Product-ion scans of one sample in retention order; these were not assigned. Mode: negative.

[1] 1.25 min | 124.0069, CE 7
[123.9907,26], [124.0083,100], [124.0322,5]

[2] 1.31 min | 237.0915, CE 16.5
[106.9799,10], [107.9864,1], [115.0417,1],
[162.9984,5], [166.0488,1], [190.0132,1],
[193.0451,3], [193.0665,3], [203.8326,1],
[206.0754,3], [207.0818,4], [208.1269,1],
[219.0748,3], [235.0630,2], [237.0921,100]

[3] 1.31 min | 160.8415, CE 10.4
[100.1379,11], [118.0299,20], [125.8694,14],
[160.8384,100]

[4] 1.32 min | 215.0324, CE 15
[101.0249,33], [101.8982,8], [125.8498,14],
[125.8700,100], [126.8853,15], [127.8697,22],
[146.0844,33], [146.8344,30], [154.8996,22],
[170.8764,15], [197.8342,10]

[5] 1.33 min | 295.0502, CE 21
[106.9757,1], [107.0134,2], [112.9838,2],
[125.0075,1], [141.9764,1], [150.8356,1],
[160.8445,2], [166.8350,1], [166.9206,2],
[181.0603,1], [185.8414,1], [187.9222,1],
[206.0760,1], [229.9148,2], [237.0911,100],
[238.0944,15], [239.0643,4], [239.0854,7],
[241.9305,2], [251.0370,2], [295.0488,2]

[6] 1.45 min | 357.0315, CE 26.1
[106.9689,1], [113.0198,1], [123.0079,1],
[124.0140,26], [144.8703,2], [167.0204,100],
[168.0241,10], [169.0145,1], [237.0886,1],
[311.0152,1]

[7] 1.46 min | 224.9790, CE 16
[121.9577,1], [124.0142,43], [125.0191,5],
[126.9500,1], [128.9526,1], [136.9063,2],
[136.9315,3], [143.8671,2], [147.8697,1],
[156.8777,1], [158.8684,2], [166.8665,1],
[167.0200,100], [168.0009,5], [168.0249,7],
[172.9298,1], [174.8952,1], [180.9234,1],
[185.8746,1], [187.8687,1]

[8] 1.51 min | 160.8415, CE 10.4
[116.0043,9], [118.0287,11], [124.0044,11],
[124.8864,12], [131.0348,15], [143.8411,10],
[160.8435,100]

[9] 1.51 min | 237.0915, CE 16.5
[106.9693,3], [106.9833,3], [117.0298,4],
[122.0020,1], [142.9167,2], [143.8662,3],
[149.9091,1], [163.0254,2], [167.1454,2],
[173.1039,2], [185.9557,1], [193.0640,2],
[194.0567,1], [200.9323,2], [201.8557,1],
[202.8364,1], [207.0485,1], [207.0836,2],
[237.0912,100]

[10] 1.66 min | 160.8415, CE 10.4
[116.9769,4], [116.9920,4], [117.0334,11],
[143.8497,13], [160.8440,100]

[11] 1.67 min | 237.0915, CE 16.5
[106.9793,4], [107.9688,1], [107.9858,4],
[117.8749,2], [124.0014,6], [136.8593,3],
[145.9368,2], [150.9083,3], [153.8742,2],
[174.8770,5], [174.9232,4], [181.8801,8],
[193.0587,5], [196.9951,5], [201.2279,1],
[201.8300,5], [203.0002,5], [203.9851,2],
[207.0824,6], [209.0777,3], [219.8933,2],
[221.8263,5], [235.0738,3], [237.0898,100]

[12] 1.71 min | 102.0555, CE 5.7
[102.0369,30], [102.0567,100]

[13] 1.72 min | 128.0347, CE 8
[128.0218,20], [128.0359,100]

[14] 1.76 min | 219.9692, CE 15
[118.9210,11], [120.9058,11], [120.9201,22],
[120.9346,14], [122.9193,8], [132.9383,38],
[134.9314,17], [143.8537,8], [143.9873,7],
[146.0469,10], [147.8829,8], [147.9320,10],
[154.8957,15], [155.9542,10], [157.9524,8],
[166.8638,25], [168.8634,26], [171.9378,16],
[173.9640,26], [175.9458,11], [175.9666,17],
[177.9740,11], [183.8441,8], [183.8720,9],
[184.8555,11], [184.8776,17], [185.8604,23],
[193.9743,7], [201.8342,55], [201.9610,38],
[202.8344,8], [203.8327,100], [203.9590,12],
[204.8347,22], [205.8282,14], [219.9682,38]

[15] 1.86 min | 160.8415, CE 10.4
[103.0304,8], [132.9913,6], [143.8617,16],
[160.8412,100]

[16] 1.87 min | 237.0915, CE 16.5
[103.0436,2], [106.9613,3], [106.9818,4],
[107.9758,4], [110.8969,2], [123.9002,9],
[134.9258,2], [140.9782,1], [148.9989,4],
[149.0190,1], [152.0070,1], [154.0946,1],
[176.9828,4], [180.9844,1], [185.0361,4],
[198.9328,2], [201.8159,2], [207.0857,2],
[219.9033,3], [219.9895,1], [221.8369,1],
[235.0675,2], [237.0909,100]

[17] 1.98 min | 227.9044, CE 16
[103.0400,20], [116.9969,6], [118.9966,5],
[125.8577,7], [125.8740,10], [127.8698,11],
[128.8771,20], [138.9391,4], [138.9637,4],
[139.8878,100], [140.8877,4], [141.8668,64],
[141.8865,84], [142.8498,3], [142.8781,4],
[143.8634,16], [154.9943,4], [158.9649,3],
[159.0061,3], [167.9477,4], [168.8573,4],
[168.8929,26], [170.8869,15], [171.8828,7],
[182.9500,4], [183.8530,8], [183.8786,21],
[184.8543,6], [184.9074,4], [185.8557,7],
[185.8754,40], [187.8690,8], [188.9970,4],
[210.8385,3], [212.9324,5], [227.9023,6]

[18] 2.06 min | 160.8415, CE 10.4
[100.9597,24], [103.0409,58], [118.8869,13],
[129.8501,4], [160.8412,100]

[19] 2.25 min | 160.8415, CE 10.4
[102.9943,20], [143.8584,21], [160.8418,100]

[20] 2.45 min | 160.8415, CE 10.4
[113.0151,4], [118.0234,13], [142.8614,8],
[143.8620,18], [160.8416,100]

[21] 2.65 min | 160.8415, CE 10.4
[116.8942,18], [120.0209,31], [143.8637,9],
[145.8645,18], [160.8385,100]

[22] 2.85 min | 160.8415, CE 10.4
[112.3545,72], [112.3795,13], [116.9293,46],
[160.8427,100]

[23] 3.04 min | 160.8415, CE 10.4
[118.0301,9], [119.0055,21], [148.0852,4],
[148.1326,4], [160.8399,100]

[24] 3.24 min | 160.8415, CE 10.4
[118.8827,22], [120.9340,13], [129.8667,8],
[160.8397,100]

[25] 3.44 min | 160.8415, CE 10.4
[103.0200,14], [118.0281,13], [135.0278,50],
[160.8410,100]

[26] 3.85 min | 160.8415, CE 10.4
[118.0300,38], [120.9387,9], [129.8677,70],
[148.0054,11], [160.8415,100]

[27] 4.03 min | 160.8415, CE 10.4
[118.0111,16], [118.0262,18], [160.8427,100]

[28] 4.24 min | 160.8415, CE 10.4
[118.0251,24], [125.0932,15], [160.8409,100]

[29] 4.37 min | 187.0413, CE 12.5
[114.0251,5], [114.9633,2], [115.0201,100],
[115.0471,3], [116.0235,9], [143.0529,2],
[144.9415,2], [172.0204,5], [187.0414,51]

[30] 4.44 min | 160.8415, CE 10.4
[116.9849,25], [118.0186,22], [160.8414,100]

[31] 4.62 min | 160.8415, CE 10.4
[118.0111,19], [118.9017,6], [127.8555,10],
[128.8638,23], [160.8407,100]

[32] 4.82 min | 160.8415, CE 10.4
[118.0140,2], [119.0441,9], [128.8637,10],
[130.1552,10], [147.8951,6], [160.8427,100]

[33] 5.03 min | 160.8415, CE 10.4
[143.3945,33], [160.8418,100]

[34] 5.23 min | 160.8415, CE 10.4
[118.9890,28], [160.8389,100]

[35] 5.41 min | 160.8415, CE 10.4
[116.9882,4], [118.0300,15], [160.8403,100]

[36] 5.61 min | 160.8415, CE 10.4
[104.9632,35], [105.0046,12], [118.0147,12],
[119.0178,4], [121.0257,11], [143.9466,3],
[160.8394,100]

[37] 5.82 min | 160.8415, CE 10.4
[118.0292,21], [119.0152,19], [143.8668,14],
[160.8426,100]

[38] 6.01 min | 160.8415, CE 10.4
[118.5501,1], [119.6556,2], [132.0270,21],
[144.9877,5], [160.8407,100]

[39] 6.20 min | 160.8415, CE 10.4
[118.0300,19], [120.9381,20], [121.0029,18],
[160.8416,100]

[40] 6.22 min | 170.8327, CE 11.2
[100.9571,67], [104.9938,91], [114.0218,100],
[122.9905,23], [134.8409,90], [136.9359,78],
[146.0125,44], [170.8343,91]

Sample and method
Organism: Homo sapiens
MS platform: Agilent 6550 QTOF
Run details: method: HILIC negative mode; material: follicular fluid; clinical group: unexplained infertility; fertility status: UI; sample source: Follicular fluid
Project: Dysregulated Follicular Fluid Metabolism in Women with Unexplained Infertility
